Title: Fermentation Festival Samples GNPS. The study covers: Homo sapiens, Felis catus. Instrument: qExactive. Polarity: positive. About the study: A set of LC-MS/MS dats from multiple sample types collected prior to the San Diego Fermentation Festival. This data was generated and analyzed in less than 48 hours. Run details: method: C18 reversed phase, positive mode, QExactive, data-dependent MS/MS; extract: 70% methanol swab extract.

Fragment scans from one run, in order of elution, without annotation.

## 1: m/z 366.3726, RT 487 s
strong (>30%): 366.3715 349.3455 331.3354 177.1633 163.1474 149.1322 139.1115 135.1167 128.1067 125.0962 123.1169 121.1012 114.0914 111.1170 111.0805 109.1013 107.0857 100.0759
medium (5-30%): 324.3609 282.2795 240.2314 233.2248 219.2100 205.1951 195.1743 191.1786 184.1686 179.1787 170.1527 167.1423 156.1375 153.1271 142.1227 137.1323 125.1323 113.0961

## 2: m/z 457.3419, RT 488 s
strong (>30%): 345.2159 233.0909 120.9662
medium (5-30%): 457.3410 137.0957

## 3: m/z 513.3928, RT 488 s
strong (>30%): 203.1790 191.1789 189.1633
medium (5-30%): 513.3862 393.3509 263.1994 231.2107 217.1945 201.1626 177.1630 175.1479 163.1478 161.1325 147.1166 135.1168 133.1010 121.1013 119.0853 109.1013 107.0855
weak (<5%): 205.1961 123.1167

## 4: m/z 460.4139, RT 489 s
strong (>30%): 189.1635 175.1478 163.1480 161.1324 149.1323 147.1165 143.1064 135.1166 133.1010 125.0960 123.1167 121.1011 119.0856 109.1014 107.0857
medium (5-30%): 229.1948 217.1948 215.1786 203.1788 201.1630 199.1687 191.1788 187.1477 177.1638 173.1318 159.1166 145.1008 137.1324 131.0850 127.1116 105.0702
weak (<5%): 285.2565 255.2090 199.1474 153.1277 111.1166

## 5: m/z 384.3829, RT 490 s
strong (>30%): 366.3720 149.1323 135.1166 125.1325 125.0960 121.1011 114.0915 111.1170 111.0805 109.1014 107.0855 100.0759
medium (5-30%): 384.3834 349.3457 331.3353 310.3084 219.2104 205.1950 191.1787 184.1695 177.1631 170.1543 163.1481 156.1375 153.1277 151.1479 142.1222 139.1120 137.1318 128.1068 123.1166
weak (<5%): 261.2585 139.1482 125.9407

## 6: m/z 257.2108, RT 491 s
strong (>30%): 257.2103 109.1013
medium (5-30%): 201.1848 183.1736 123.1168 117.0909 103.0756
weak (<5%): 165.1631

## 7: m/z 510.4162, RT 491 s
strong (>30%): 469.3277
medium (5-30%): 329.1715 209.1168
weak (<5%): 191.1068

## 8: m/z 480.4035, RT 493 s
strong (>30%): 177.0909 161.0959 133.1010 111.0442
medium (5-30%): 445.3658 179.1061 139.0750 137.0590 107.0857 105.0702
weak (<5%): 427.3549 417.3712 403.3551 399.3616 143.0851 135.1169 123.1173 121.1014 109.1012 109.0651

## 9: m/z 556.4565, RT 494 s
strong (>30%): 209.1169
medium (5-30%): 521.4194 191.1064 167.1063 163.1115 149.0959 129.0544 125.0598 121.1012 109.1014 101.0599
weak (<5%): 227.1277 197.1165 145.1012 131.0850 107.0858

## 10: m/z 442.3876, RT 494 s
strong (>30%): 155.0700 127.0754
medium (5-30%): 173.0806 109.0652
weak (<5%): 161.1319 149.1323 135.1163 109.1013

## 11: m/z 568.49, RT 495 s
strong (>30%): 568.4952 550.4823 156.1018 138.0911
medium (5-30%): 183.1011 174.1124 165.0904 139.0752 137.0957 126.0914 125.0595 121.0647 119.0851 111.0807 110.0968 109.1015
weak (<5%): 269.2446 179.0282 167.1057 133.1005 123.1168 123.0806 121.1017 120.0812 117.0910 115.0753 109.0652 107.0858

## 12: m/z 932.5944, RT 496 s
strong (>30%): 395.0238
medium (5-30%): 413.0345 367.0297 349.0186 323.0402
weak (<5%): 321.0232 305.0276 277.0333

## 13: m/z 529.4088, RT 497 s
strong (>30%): 175.0235 157.0129 147.0286 129.0182
medium (5-30%): 193.0341 139.0024
weak (<5%): 111.0078

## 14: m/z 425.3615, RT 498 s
strong (>30%): 155.0700 127.0753
medium (5-30%): 109.0650

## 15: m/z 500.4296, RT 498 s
strong (>30%): 143.0701 125.0596
medium (5-30%): 216.1073 215.1037 123.1168 115.0753 111.1170 109.1013
weak (<5%): 323.3309 125.1329 113.0599

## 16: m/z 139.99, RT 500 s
strong (>30%): 116.9720
medium (5-30%): 122.0713
weak (<5%): 123.0917

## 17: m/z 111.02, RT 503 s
strong (>30%): 102.9566

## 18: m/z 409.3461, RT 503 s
strong (>30%): 409.3450
medium (5-30%): 173.0959 147.0802 135.1167 121.0650 109.1014
weak (<5%): 391.3334 368.2922 279.0269 269.1888 257.0435 247.2412 213.1638 189.1637 187.1487 183.1158 177.1628 175.1484 173.1317 163.1477 161.1321 161.0958 159.0800 157.1011 149.1317 147.1163 145.1009 137.1321 133.1007 123.1167 121.1010 119.0855 111.1168 107.0857 107.0489 105.0697

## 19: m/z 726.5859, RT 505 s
strong (>30%): 262.2525
medium (5-30%): 726.5965 280.2635 250.2527

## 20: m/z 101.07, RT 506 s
strong (>30%): 101.0712 101.0348
medium (5-30%): 101.1076

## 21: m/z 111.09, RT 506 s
strong (>30%): 111.0918
weak (<5%): 102.9564

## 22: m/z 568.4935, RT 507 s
strong (>30%): 163.1114 151.0752 109.0650
medium (5-30%): 277.2154 221.1536 203.1426 181.1219 179.1424 161.1318 155.1065 145.1010 139.0753 135.1167 133.1011 121.1012 119.0856 105.0702
weak (<5%): 295.2263 185.1325 151.1111 127.0757 123.1169 111.0805 111.0442 109.1015 107.0859

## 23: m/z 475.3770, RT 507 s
strong (>30%): 149.0231
medium (5-30%): 363.1727 307.1089 251.0455
weak (<5%): 279.2267 268.3222 260.3242 168.1882 114.0239

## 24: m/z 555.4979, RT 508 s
strong (>30%): 263.2366 253.2512 245.2261 175.1484 165.1268 163.1477 161.1326 147.1166 141.1272 133.1013 123.1168 121.1014 111.1171 109.1014 107.0858
medium (5-30%): 299.2572 281.2475 207.1741 193.1581 189.1633 181.1579 179.1791 179.1427 167.1425 165.1640 153.1268 151.1118 149.1329 139.1120 137.1324 137.0959 135.1174 125.1323 119.0856 111.0806 105.0701

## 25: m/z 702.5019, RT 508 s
strong (>30%): 702.4976 418.2267 417.2236
medium (5-30%): 323.2586
weak (<5%): 588.8979 196.2056

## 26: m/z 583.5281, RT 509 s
strong (>30%): 265.2520 247.2415 149.1323 135.1167
medium (5-30%): 529.4977 283.2624 209.1894 205.1950 199.1687 195.1739 191.1791 185.1533 181.1583 177.1635 171.1380 167.1428 165.1633 163.1479 157.1217 153.1272 151.1480 143.1064 139.1115 137.1324 129.0911 125.1326 125.0961 123.1168 121.1012 115.0755 111.1170 111.0805 109.1013 107.0857
weak (<5%): 213.1851 101.0599

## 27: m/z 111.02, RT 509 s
strong (>30%): 111.0918
weak (<5%): 111.0675 111.0554 111.0442 110.0714

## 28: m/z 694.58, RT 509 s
strong (>30%): 227.2001 199.1688
medium (5-30%): 540.5955 311.2951 171.1376 133.0859

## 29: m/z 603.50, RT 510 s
strong (>30%): 603.4964 321.2393
medium (5-30%): 319.1873

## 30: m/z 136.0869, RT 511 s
strong (>30%): 136.0867
medium (5-30%): 119.0603 109.0762
weak (<5%): 108.0894

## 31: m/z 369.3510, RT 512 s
strong (>30%): 369.3510 175.1479 161.1322 147.1166 135.1167 109.1014
medium (5-30%): 287.2721 273.2567 259.2416 257.2259 247.2416 243.2100 233.2260 229.1949 219.2101 217.1946 215.1790 203.1789 201.1634 193.1945 189.1635 187.1479 179.1786 165.1635 163.1479 159.1165 151.1481 149.1324 137.1326 133.1010 123.1168 121.1012 119.0857 111.1171 107.0857 105.0702

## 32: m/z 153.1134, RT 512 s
strong (>30%): 153.1133 112.0871 110.0714
medium (5-30%): 136.0869 135.1167 111.0917 111.0796 107.0858
weak (<5%): 126.1024 109.1015

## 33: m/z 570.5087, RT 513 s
strong (>30%): 279.2313 251.2365 183.1378
medium (5-30%): 261.2209 243.2103 233.2258 169.1584 153.1272 141.1272 137.1325 135.1168 123.1168 121.1011 109.1015 107.0856
weak (<5%): 323.2581 219.2102 169.1216 153.0910 149.1320 139.1115 125.0965

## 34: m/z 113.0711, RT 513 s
strong (>30%): 113.0712
medium (5-30%): 105.9370

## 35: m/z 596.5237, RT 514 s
strong (>30%): 279.2311 183.1377
medium (5-30%): 261.2202 251.2360 243.2101 233.2266 169.1586 153.1272 141.1273 135.1166 123.1169 121.1011 109.1013 107.0857
weak (<5%): 279.2006 177.1634 167.1063 149.1315 147.1164 139.1115 137.1328 133.1012 119.0856 111.1173

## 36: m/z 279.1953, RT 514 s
strong (>30%): 149.0231
medium (5-30%): 151.1117 133.1013 125.0966 123.0806 111.0807 109.1014 107.0858
weak (<5%): 261.1842 149.0958 145.1011 123.1166 121.1010

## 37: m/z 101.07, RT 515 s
strong (>30%): 101.1076 101.0713 101.0349

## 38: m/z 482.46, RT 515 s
strong (>30%): 226.2161
medium (5-30%): 282.2787 254.2473 244.2266
weak (<5%): 272.2576 227.2001

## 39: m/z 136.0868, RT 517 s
strong (>30%): 136.0868
medium (5-30%): 119.0606 109.0762
weak (<5%): 107.9616 107.0607 106.0654

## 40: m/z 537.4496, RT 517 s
strong (>30%): 537.4480
medium (5-30%): 282.2784
weak (<5%): 519.4734 300.0626 299.3061 281.2947 123.1169
